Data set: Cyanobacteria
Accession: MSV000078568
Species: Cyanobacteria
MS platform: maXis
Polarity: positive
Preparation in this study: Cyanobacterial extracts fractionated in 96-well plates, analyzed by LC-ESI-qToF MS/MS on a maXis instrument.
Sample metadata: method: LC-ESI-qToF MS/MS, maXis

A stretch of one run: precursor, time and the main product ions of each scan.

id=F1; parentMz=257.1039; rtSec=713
#	Product m/z	Relative
1	133.082	86
2	153.017	78
3	207.178	96
4	225.138	88
5	240.154	88
6	255.123	90
7	257.101	999

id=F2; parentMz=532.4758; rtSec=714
#	Product m/z	Relative
1	158.967	32
2	166.090	42
3	226.951	70
4	255.298	42
5	318.789	33
6	324.994	40
7	331.146	34
8	366.127	36
9	423.871	30
10	485.304	31
11	523.440	30
12	529.320	77
13	529.819	73
14	532.469	999

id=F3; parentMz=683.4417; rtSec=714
#	Product m/z	Relative
1	158.966	114
2	185.087	85
3	193.088	76
4	226.960	110
5	242.937	79
6	249.818	79
7	258.114	76
8	311.298	79
9	328.076	83
10	342.264	79
11	401.936	83
12	480.852	77
13	679.472	79
14	683.432	999

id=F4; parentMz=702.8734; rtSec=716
#	Product m/z	Relative
1	158.964	204
2	226.950	913
3	227.957	117
4	292.957	117
5	294.937	105
6	362.924	364
7	426.977	89
8	430.915	999
9	481.271	134
10	498.899	290
11	566.887	179
12	583.380	103
13	634.875	124
14	699.581	100

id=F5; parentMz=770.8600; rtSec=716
#	Product m/z	Relative
1	158.967	142
2	183.102	98
3	226.953	999
4	248.169	105
5	294.140	104
6	362.924	295
7	430.912	456
8	438.427	102
9	498.898	479
10	566.886	312
11	634.872	142
12	766.542	98
13	767.540	188
14	768.633	186

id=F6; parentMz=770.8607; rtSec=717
#	Product m/z	Relative
1	158.965	175
2	226.952	999
3	293.206	97
4	362.926	329
5	430.918	308
6	498.900	154
7	499.902	110
8	566.890	219
9	634.873	212
10	636.526	89
11	702.866	186
12	706.495	91
13	767.495	123
14	770.854	96

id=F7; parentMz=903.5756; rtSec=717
#	Product m/z	Relative
1	158.966	231
2	226.952	999
3	362.929	275
4	430.914	176
5	459.230	192
6	498.900	236
7	521.240	204
8	566.880	323
9	626.223	202
10	627.229	174
11	634.876	252
12	702.858	172
13	833.712	190
14	903.568	527

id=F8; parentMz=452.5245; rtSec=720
#	Product m/z	Relative
1	173.155	84
2	184.890	70
3	207.064	70
4	218.932	89
5	228.272	70
6	232.919	66
7	351.150	68
8	368.043	65
9	371.163	66
10	385.150	87
11	413.267	65
12	450.290	76
13	450.328	85
14	452.521	999

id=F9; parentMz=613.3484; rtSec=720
#	Product m/z	Relative
1	150.136	125
2	161.018	102
3	191.113	108
4	211.135	119
5	226.954	178
6	255.226	129
7	282.321	127
8	297.334	95
9	506.544	104
10	583.405	104
11	610.622	106
12	611.324	176
13	611.398	165
14	613.340	999

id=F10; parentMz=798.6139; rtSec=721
#	Product m/z	Relative
1	136.111	418
2	158.965	249
3	168.071	107
4	226.952	433
5	294.932	109
6	296.090	134
7	329.263	107
8	352.804	109
9	430.908	265
10	434.370	105
11	501.317	113
12	526.976	102
13	727.479	134
14	798.606	999

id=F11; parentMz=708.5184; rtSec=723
#	Product m/z	Relative
1	226.956	170
2	439.208	259
3	440.211	185
4	495.269	999
5	496.269	547
6	551.328	827
7	552.331	222
8	607.384	357
9	639.410	141
10	663.453	891
11	664.455	448
12	705.501	162
13	706.528	139
14	708.509	891

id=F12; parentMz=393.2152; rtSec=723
#	Product m/z	Relative
1	149.026	42
2	158.961	89
3	226.952	75
4	242.175	47
5	282.816	39
6	362.195	56
7	391.187	145
8	391.321	41
9	393.211	999

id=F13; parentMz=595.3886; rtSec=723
#	Product m/z	Relative
1	218.111	86
2	226.949	176
3	254.281	181
4	282.313	94
5	333.178	81
6	362.926	194
7	425.241	92
8	509.272	83
9	525.294	147
10	538.594	134
11	591.532	89
12	592.502	99
13	593.402	117
14	595.384	999

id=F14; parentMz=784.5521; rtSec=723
#	Product m/z	Relative
1	107.074	76
2	122.096	999
3	123.102	120
4	165.056	62
5	226.952	138
6	273.191	67
7	407.168	65
8	430.910	69
9	490.862	80
10	579.887	66
11	663.450	70
12	719.061	102
13	782.540	124
14	784.554	70

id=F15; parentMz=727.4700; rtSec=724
#	Product m/z	Relative
1	685.435	999
2	686.438	524
3	687.437	207
4	727.462	267

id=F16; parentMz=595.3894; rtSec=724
#	Product m/z	Relative
1	150.119	386
2	173.076	870
3	174.080	416
4	200.099	379
5	268.309	348
6	310.342	363
7	362.926	992
8	525.290	999
9	526.292	575
10	527.624	363
11	530.491	401
12	592.461	575
13	593.477	477
14	593.847	363

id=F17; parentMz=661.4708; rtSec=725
#	Product m/z	Relative
1	181.948	111
2	225.076	272
3	437.210	122
4	467.549	113
5	505.464	132
6	549.341	140
7	550.343	146
8	592.500	138
9	607.385	128
10	658.372	163
11	659.353	132
12	659.507	138
13	659.542	159
14	661.466	999

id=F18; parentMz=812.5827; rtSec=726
#	Product m/z	Relative
1	150.128	999
2	150.168	85
3	151.130	143
4	158.965	169
5	226.950	233
6	265.966	80
7	270.982	82
8	362.931	93
9	430.912	74
10	472.567	97
11	535.317	78
12	537.919	127
13	809.770	110
14	810.516	91

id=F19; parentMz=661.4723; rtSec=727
#	Product m/z	Relative
1	189.053	158
2	207.067	180
3	225.074	300
4	362.928	175
5	489.316	167
6	490.319	113
7	495.269	164
8	549.344	184
9	601.443	126
10	602.452	110
11	658.498	114
12	659.352	151
13	659.446	113
14	661.466	999

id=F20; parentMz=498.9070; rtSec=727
#	Product m/z	Relative
1	158.966	255
2	204.102	74
3	226.181	74
4	226.952	999
5	227.955	195
6	283.174	76
7	294.937	113
8	362.925	278
9	428.274	89
10	430.911	96
11	455.312	212
12	495.540	74
13	495.839	77
14	496.605	77

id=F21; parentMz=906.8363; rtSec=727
#	Product m/z	Relative
1	158.963	207
2	226.953	999
3	227.954	96
4	245.101	125
5	362.930	199
6	401.935	102
7	430.917	230
8	626.223	125
9	629.241	112
10	634.870	153
11	702.864	213
12	770.851	134
13	903.564	135
14	904.577	128

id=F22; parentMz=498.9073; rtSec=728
#	Product m/z	Relative
1	158.963	270
2	170.102	76
3	226.952	999
4	240.265	80
5	275.141	80
6	294.942	126
7	333.112	100
8	362.932	174
9	455.300	100
10	463.268	83
11	463.775	145
12	496.325	138
13	496.538	109
14	497.309	85

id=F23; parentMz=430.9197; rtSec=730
#	Product m/z	Relative
1	155.092	54
2	158.963	203
3	184.890	101
4	226.952	999
5	227.957	63
6	269.020	55
7	294.939	119
8	295.949	55
9	311.297	64
10	362.926	76
11	428.390	66
12	429.250	104
13	429.314	211
14	429.373	76

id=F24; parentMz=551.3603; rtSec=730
#	Product m/z	Relative
1	157.086	78
2	216.091	76
3	254.291	73
4	298.347	105
5	315.211	79
6	323.250	79
7	338.385	76
8	360.228	81
9	481.262	121
10	548.605	86
11	549.284	133
12	549.336	118
13	549.444	112
14	551.356	999

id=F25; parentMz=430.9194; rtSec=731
#	Product m/z	Relative
1	90.973	56
2	158.965	172
3	226.952	999
4	265.163	47
5	265.964	122
6	294.949	54
7	301.120	51
8	309.192	49
9	320.864	54
10	374.263	58
11	415.255	71
12	428.294	56
13	429.177	113
14	429.318	93

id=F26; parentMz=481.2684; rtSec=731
#	Product m/z	Relative
1	127.113	64
2	167.149	71
3	169.053	71
4	240.099	75
5	313.109	72
6	345.246	61
7	411.226	62
8	413.266	75
9	417.151	73
10	438.244	65
11	441.173	64
12	441.297	190
13	478.546	136
14	481.262	999

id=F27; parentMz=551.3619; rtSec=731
#	Product m/z	Relative
1	122.104	99
2	126.032	78
3	127.034	87
4	129.988	86
5	226.952	77
6	275.178	78
7	385.297	87
8	464.511	77
9	465.244	129
10	465.521	125
11	481.259	263
12	496.237	77
13	548.445	83
14	551.355	999

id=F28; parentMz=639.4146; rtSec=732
#	Product m/z	Relative
1	129.985	142
2	226.954	103
3	265.955	98
4	283.266	81
5	284.290	78
6	301.213	83
7	333.955	88
8	362.927	195
9	569.306	234
10	570.321	129
11	570.479	93
12	636.485	82
13	637.460	82
14	639.405	999

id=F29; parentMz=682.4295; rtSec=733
#	Product m/z	Relative
1	226.951	475
2	242.937	324
3	243.940	386
4	275.088	338
5	411.948	331
6	413.108	351
7	547.303	338
8	607.385	338
9	614.350	365
10	615.375	372
11	626.360	351
12	626.868	599
13	664.445	510
14	682.422	999

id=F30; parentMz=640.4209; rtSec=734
#	Product m/z	Relative
1	226.950	249
2	282.320	168
3	311.301	162
4	321.146	149
5	362.920	177
6	438.173	159
7	439.153	243
8	441.294	159
9	521.590	159
10	569.311	308
11	573.298	159
12	638.408	190
13	638.621	205
14	640.412	999

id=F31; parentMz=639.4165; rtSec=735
#	Product m/z	Relative
1	186.126	59
2	197.977	62
3	226.950	96
4	282.323	60
5	283.262	102
6	520.590	55
7	538.642	60
8	569.314	149
9	570.322	86
10	573.360	72
11	575.394	55
12	636.410	66
13	637.481	72
14	639.408	999

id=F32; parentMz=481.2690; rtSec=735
#	Product m/z	Relative
1	123.087	139
2	136.109	139
3	209.038	289
4	279.234	177
5	333.214	163
6	356.386	143
7	413.264	170
8	435.212	146
9	439.148	163
10	441.300	999
11	442.297	166
12	447.267	146
13	478.333	166
14	479.217	143

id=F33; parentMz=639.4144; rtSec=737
#	Product m/z	Relative
1	122.091	68
2	199.098	66
3	226.951	120
4	232.979	110
5	243.934	97
6	258.101	66
7	311.299	77
8	343.016	68
9	441.307	88
10	541.352	84
11	569.316	128
12	570.310	69
13	637.399	100
14	639.407	999

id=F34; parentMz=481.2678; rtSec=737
#	Product m/z	Relative
1	129.990	50
2	155.075	52
3	158.964	142
4	171.059	60
5	235.200	47
6	255.289	51
7	262.874	52
8	266.104	52
9	293.926	56
10	365.155	56
11	407.273	48
12	441.297	183
13	479.351	55
14	481.264	999

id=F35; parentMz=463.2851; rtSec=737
#	Product m/z	Relative
1	158.963	472
2	160.973	269
3	199.093	450
4	216.092	247
5	226.952	999
6	239.935	285
7	242.287	615
8	243.940	241
9	325.073	258
10	331.248	252
11	393.207	576
12	397.188	236
13	409.996	302
14	460.793	247

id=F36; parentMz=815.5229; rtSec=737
#	Product m/z	Relative
1	150.129	187
2	158.965	76
3	187.069	85
4	204.091	67
5	226.954	260
6	242.930	75
7	362.927	69
8	460.050	79
9	525.880	85
10	542.945	73
11	566.876	78
12	702.514	69
13	812.520	79
14	815.514	999

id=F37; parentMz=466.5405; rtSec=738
#	Product m/z	Relative
1	127.154	14
2	129.985	26
3	226.951	22
4	242.290	14
5	265.961	48
6	270.312	14
7	296.340	15
8	394.662	13
9	396.213	20
10	463.300	37
11	463.781	33
12	464.267	15
13	464.305	16
14	466.535	999

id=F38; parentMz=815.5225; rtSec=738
#	Product m/z	Relative
1	150.129	126
2	158.982	89
3	226.955	136
4	306.148	91
5	343.138	113
6	444.868	100
7	455.304	84
8	501.839	87
9	553.420	86
10	584.252	97
11	608.883	117
12	727.485	86
13	813.871	87
14	815.515	999

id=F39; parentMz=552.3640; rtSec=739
#	Product m/z	Relative
1	129.989	362
2	133.094	168
3	209.039	267
4	226.954	286
5	254.279	187
6	261.103	183
7	362.248	168
8	481.274	179
9	492.559	195
10	503.245	305
11	543.879	172
12	549.296	214
13	550.333	195
14	550.629	999

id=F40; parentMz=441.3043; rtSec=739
#	Product m/z	Relative
1	215.089	468
2	226.950	378
3	276.119	342
4	307.117	333
5	315.100	441
6	324.994	414
7	371.166	648
8	383.171	486
9	407.895	378
10	438.233	728
11	438.494	387
12	438.744	351
13	439.236	999
14	439.505	369

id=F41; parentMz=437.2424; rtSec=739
#	Product m/z	Relative
1	97.101	75
2	165.016	83
3	168.006	66
4	233.980	65
5	353.230	78
6	371.203	63
7	372.154	68
8	399.185	78
9	400.307	80
10	434.290	91
11	434.325	154
12	435.213	111
13	435.299	162
14	437.237	999

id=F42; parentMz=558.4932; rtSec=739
#	Product m/z	Relative
1	226.945	62
2	233.111	57
3	243.943	59
4	357.152	64
5	358.971	73
6	403.239	62
7	469.320	59
8	478.320	57
9	539.524	106
10	555.304	74
11	555.412	85
12	555.865	66
13	556.524	103
14	558.486	999

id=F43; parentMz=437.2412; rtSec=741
#	Product m/z	Relative
1	121.062	52
2	123.938	56
3	300.964	93
4	320.861	107
5	321.149	49
6	322.863	54
7	329.183	53
8	375.281	50
9	434.284	71
10	435.173	62
11	435.241	58
12	435.308	56
13	435.424	52
14	437.236	999

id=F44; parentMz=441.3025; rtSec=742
#	Product m/z	Relative
1	198.983	71
2	199.078	77
3	226.951	80
4	255.222	80
5	273.135	90
6	355.068	68
7	359.043	73
8	371.166	69
9	376.995	68
10	438.238	263
11	438.298	68
12	439.234	93
13	439.510	79
14	441.296	999

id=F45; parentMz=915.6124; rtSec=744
#	Product m/z	Relative
1	226.955	98
2	257.096	45
3	319.219	42
4	347.092	52
5	362.921	37
6	459.414	32
7	497.318	31
8	659.360	124
9	660.364	64
10	661.359	36
11	748.513	30
12	753.545	52
13	913.709	32
14	915.600	999

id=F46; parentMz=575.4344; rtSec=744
#	Product m/z	Relative
1	106.079	78
2	197.971	80
3	226.953	84
4	234.940	83
5	351.179	81
6	441.299	83
7	450.243	80
8	463.301	245
9	492.291	80
10	529.825	83
11	572.321	76
12	573.352	81
13	573.827	86
14	575.428	999

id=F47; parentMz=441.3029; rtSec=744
#	Product m/z	Relative
1	123.118	326
2	173.066	390
3	174.010	319
4	235.059	319
5	271.336	312
6	299.162	333
7	300.982	347
8	372.170	617
9	399.253	382
10	402.943	347
11	438.242	999
12	439.144	319
13	439.246	708
14	439.300	319

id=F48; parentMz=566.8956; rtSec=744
#	Product m/z	Relative
1	135.031	124
2	158.964	545
3	199.060	114
4	205.050	109
5	226.952	717
6	282.317	135
7	294.938	141
8	313.275	107
9	348.979	114
10	362.927	999
11	430.914	212
12	498.359	128
13	503.404	111
14	564.594	143

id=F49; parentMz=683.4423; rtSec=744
#	Product m/z	Relative
1	107.967	63
2	150.124	70
3	158.968	55
4	227.968	54
5	263.245	64
6	300.089	56
7	304.892	59
8	429.296	77
9	440.213	56
10	478.051	70
11	505.930	65
12	635.019	59
13	681.370	75
14	683.433	999

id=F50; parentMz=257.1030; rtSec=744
#	Product m/z	Relative
1	129.985	80
2	171.022	61
3	187.058	75
4	225.141	75
5	239.150	129
6	255.159	57
7	255.203	73
8	257.101	999

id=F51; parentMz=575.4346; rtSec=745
#	Product m/z	Relative
1	108.901	50
2	200.950	52
3	226.953	64
4	351.172	49
5	368.918	50
6	368.948	52
7	505.268	50
8	533.266	56
9	542.821	55
10	572.355	58
11	573.291	54
12	573.349	97
13	573.416	72
14	575.429	999

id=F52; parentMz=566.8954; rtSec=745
#	Product m/z	Relative
1	158.964	389
2	226.951	999
3	265.962	132
4	282.314	209
5	294.940	269
6	313.285	104
7	362.926	512
8	362.998	102
9	363.930	115
10	430.914	363
11	520.581	126
12	564.606	119
13	564.863	120
14	565.372	156

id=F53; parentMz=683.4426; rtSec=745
#	Product m/z	Relative
1	209.036	75
2	216.097	75
3	226.949	104
4	303.199	75
5	392.348	78
6	393.181	78
7	430.917	122
8	599.233	84
9	613.334	153
10	624.443	85
11	639.566	76
12	663.452	104
13	681.376	75
14	683.433	999

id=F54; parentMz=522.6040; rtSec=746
#	Product m/z	Relative
1	250.247	28
2	261.144	11
3	264.268	26
4	270.314	11
5	454.012	10
6	466.542	11
7	479.842	12
8	485.269	11
9	506.491	16
10	507.496	26
11	519.329	13
12	520.338	13
13	520.826	12
14	522.597	999

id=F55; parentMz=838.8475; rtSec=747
#	Product m/z	Relative
1	158.965	130
2	226.951	999
3	293.182	61
4	362.930	89
5	430.915	281
6	464.898	65
7	498.901	62
8	566.887	273
9	567.886	69
10	634.874	62
11	702.864	232
12	770.856	121
13	771.472	134
14	772.497	73

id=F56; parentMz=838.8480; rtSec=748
#	Product m/z	Relative
1	158.966	158
2	226.951	999
3	231.085	108
4	362.924	204
5	390.865	96
6	430.912	301
7	498.903	143
8	566.887	282
9	567.888	155
10	634.887	132
11	702.864	311
12	703.890	111
13	754.534	106
14	772.490	101

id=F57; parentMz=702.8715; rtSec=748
#	Product m/z	Relative
1	158.964	376
2	226.952	999
3	243.940	96
4	357.954	87
5	362.927	260
6	390.285	91
7	430.916	899
8	439.206	87
9	498.902	207
10	566.886	332
11	634.870	91
12	699.466	114
13	700.434	116
14	700.530	102

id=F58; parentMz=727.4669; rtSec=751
#	Product m/z	Relative
1	69.045	117
2	226.956	99
3	230.257	83
4	460.286	86
5	469.372	82
6	592.522	90
7	656.936	82
8	657.371	83
9	685.441	115
10	686.439	88
11	687.465	102
12	725.528	305
13	725.653	120
14	727.465	999

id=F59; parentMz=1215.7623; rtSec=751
#	Product m/z	Relative
1	158.961	152
2	226.958	104
3	325.077	95
4	430.924	165
5	433.335	110
6	437.200	95
7	467.297	95
8	634.891	182
9	741.845	127
10	945.843	116
11	1131.361	99
12	1210.800	125
13	1213.301	99
14	1215.758	999
